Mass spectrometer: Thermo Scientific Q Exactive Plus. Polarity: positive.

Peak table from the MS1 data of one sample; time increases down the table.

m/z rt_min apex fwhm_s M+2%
194.048 0.84 2.4e6 3 -
199.108 0.84 2.4e6 2 -
388.218 0.84 2.4e6 3 -
365.156 0.84 2.4e6 3 -
459.231 0.84 2.3e6 3 -
216.098 0.84 2.3e6 3 -
673.296 0.84 2.2e6 2 -
188.115 0.84 2.1e6 2 -
655.339 0.84 2.1e6 2 -
215.103 0.84 2.0e6 3 -
289.139 0.84 2.0e6 3 -
294.118 0.84 1.9e6 4 -
226.119 0.84 1.9e6 3 -
266.150 0.84 1.8e6 2 -
214.082 0.84 1.8e6 3 -
81.045 0.84 1.6e6 4 -
302.135 0.84 1.4e6 10 -
333.165 0.84 1.4e6 5 -
272.124 0.84 1.4e6 4 -
367.171 0.84 1.2e6 8 -
286.140 0.84 1.0e6 7 -
263.124 0.84 1.0e6 8 -
170.081 0.84 9.6e5 4 -
241.118 0.84 9.0e5 5 -
358.135 0.84 8.6e5 3 -
278.124 0.84 8.2e5 4 -
407.166 0.85 4.8e6 3 -
261.145 0.85 4.6e6 3 -
271.130 0.85 4.6e6 3 -
274.092 0.85 4.3e6 5 -
259.129 0.85 2.8e6 4 -
350.169 0.85 2.8e6 2 -
349.161 0.85 2.7e6 3 -
327.166 0.85 2.7e6 2 -
291.155 0.85 2.5e6 4 -
402.150 0.85 2.4e6 3 -
275.124 0.85 2.3e6 3 -
269.142 0.85 2.3e6 2 -
129.102 0.85 2.0e6 4 -
260.197 0.85 2.0e6 3 -
315.155 0.85 1.9e6 3 -
243.098 0.85 1.8e6 10 -
201.123 0.85 1.8e6 3 -
192.032 0.85 1.7e6 2 -
188.092 0.85 1.7e6 9 -
290.134 0.85 1.6e6 4 -
216.626 0.85 1.5e6 3 -
423.197 0.85 1.5e6 4 -
406.182 0.85 1.4e6 3 -
304.150 0.85 1.3e6 6 -
212.092 0.85 1.2e6 4 -
304.223 0.85 1.1e6 2 -
269.161 0.85 1.1e6 3 -
337.653 0.85 9.8e5 3 -
537.240 0.85 9.7e5 2 -
443.166 0.85 9.5e5 5 -
272.160 0.85 8.9e5 3 -
185.092 0.85 7.3e5 5 -
294.154 0.86 5.0e6 5 -
286.134 0.86 2.6e6 7 -
583.245 0.86 2.1e6 4 -
441.186 0.86 1.8e6 5 -
365.192 0.86 1.4e6 11 -
311.124 0.86 1.1e6 4 -
117.055 0.86 6.5e5 10 -
353.192 0.89 6.4e5 4 -
176.055 0.89 6.0e5 5 -
443.202 0.90 4.8e6 5 -
462.244 0.90 4.7e6 5 -
279.134 0.90 3.9e6 6 -
188.055 0.90 3.9e6 4 -
388.161 0.90 3.8e6 7 -
170.045 0.90 2.6e6 4 -
142.050 0.90 1.7e6 4 -
452.223 0.90 1.7e6 7 -
226.011 0.90 1.1e6 3 -
242.042 0.90 9.5e5 6 -
226.071 0.90 9.3e5 5 -
87.093 0.90 8.9e5 5 -
173.165 0.90 7.0e5 4 -
391.207 0.91 4.6e6 5 -
151.096 0.91 3.1e6 5 -
319.150 0.91 2.3e6 4 -
282.191 0.91 2.0e6 3 -
496.192 0.91 1.7e6 8 -
176.128 0.91 1.5e6 4 -
296.170 0.91 1.5e6 3 -
559.297 0.91 1.3e6 5 -
189.052 0.91 1.2e6 4 -
474.218 0.91 1.0e6 4 -
519.265 0.91 9.8e5 5 -
94.045 0.91 9.8e5 6 -
168.123 0.91 8.1e5 5 -
284.197 0.91 8.1e5 7 -
247.111 0.91 7.6e5 5 -
281.149 0.91 6.9e5 6 -
310.678 0.91 6.3e5 5 -
267.170 0.93 1.4e6 8 -
203.031 0.93 1.0e6 5 -
358.197 0.93 7.7e5 5 -
165.076 0.93 7.5e5 4 -
182.102 0.93 6.9e5 4 -
328.139 0.95 6.4e5 8 -
195.123 0.98 2.2e6 9 -
191.091 0.98 8.8e5 9 -
209.102 0.99 6.6e5 7 -
103.054 1.00 8.4e5 9 -
98.512 1.02 2.8e6 13 -
182.029 1.02 1.6e6 11 -
113.964 1.04 1.6e6 17 -
240.181 1.04 6.1e5 13 -
172.977 1.12 7.5e5 16 -
282.119 1.23 8.1e5 7 -
109.101 1.23 6.0e5 270 -
131.118 1.24 3.5e6 4 -
159.065 1.24 3.5e6 4 -
141.055 1.24 2.0e6 4 -
141.959 1.24 8.6e5 18 -
177.076 1.25 2.9e6 4 -
222.112 1.25 6.4e5 4 -
146.131 1.27 4.1e6 2 -
123.055 1.27 4.0e6 2 -
154.097 1.27 3.9e6 2 -
175.108 1.27 2.9e6 2 -
206.102 1.27 1.4e6 3 -
119.083 1.27 1.2e6 2 -
105.068 1.27 1.1e6 2 -
186.087 1.27 1.1e6 2 -
131.090 1.27 9.7e5 2 -
249.108 1.27 8.3e5 3 -
97.028 1.27 8.1e5 4 -
367.135 1.27 7.7e5 2 -
238.092 1.27 7.3e5 2 -
192.032 1.27 7.0e5 3 -
158.081 1.27 7.0e5 4 -
277.103 1.27 6.4e5 3 -
381.151 1.27 6.0e5 3 -
409.181 1.27 5.0e6 3 -
102.055 1.27 4.4e6 3 -
178.053 1.27 3.8e6 4 -
203.139 1.27 3.6e6 3 -
186.076 1.27 3.5e6 3 -
162.076 1.27 3.5e6 3 -
337.151 1.27 3.2e6 2 -
219.134 1.27 2.6e6 3 -
84.081 1.27 2.6e6 4 -
233.150 1.27 2.5e6 3 -
244.082 1.27 2.0e6 2 -
188.092 1.27 1.8e6 3 -
260.137 1.27 1.8e6 2 -
190.107 1.27 1.8e6 3 -
275.124 1.27 1.5e6 5 -
85.029 1.27 1.4e6 3 -
199.108 1.27 1.4e6 3 -
140.034 1.27 1.4e6 4 -
407.166 1.27 1.3e6 7 -
357.176 1.27 1.3e6 7 -
349.161 1.27 1.3e6 2 -
215.103 1.27 1.3e6 4 -
131.034 1.27 1.3e6 4 -
259.092 1.27 1.1e6 3 -
120.066 1.27 1.1e6 4 -
305.134 1.27 1.1e6 3 -
219.098 1.27 1.0e6 3 -
345.129 1.27 1.0e6 2 -
431.225 1.27 1.0e6 2 -
116.053 1.27 9.8e5 3 -
264.108 1.27 9.4e5 3 -
172.097 1.27 9.2e5 3 -
289.139 1.27 9.1e5 3 -
114.055 1.27 8.9e5 4 -
259.129 1.27 8.8e5 2 -
251.131 1.27 8.4e5 3 -
106.049 1.27 8.3e5 2 -
112.039 1.27 8.2e5 3 -
171.113 1.27 8.0e5 2 -
408.197 1.27 7.8e5 6 -
103.039 1.27 7.7e5 4 -
358.135 1.27 7.3e5 3 -
537.276 1.27 7.3e5 2 -
176.092 1.27 7.3e5 3 -
215.139 1.27 7.3e5 3 -
117.074 1.27 6.9e5 3 -
184.061 1.27 6.9e5 3 -
89.060 1.27 6.8e5 6 -
206.066 1.27 6.7e5 4 -
218.102 1.27 6.5e5 3 -
257.113 1.27 6.5e5 3 -
160.060 1.27 6.5e5 3 -
256.081 1.27 6.4e5 2 -
246.145 1.27 6.3e5 4 -
201.123 1.27 6.2e5 4 -
188.055 1.27 6.0e5 3 -
188.115 1.29 1.0e6 4 -
388.219 1.30 1.1e6 4 -
213.123 1.31 3.7e6 13 -
180.102 1.31 9.0e5 4 -
385.160 1.33 9.2e5 5 -
168.015 1.33 8.2e5 4 -
195.123 1.34 1.8e6 40 -
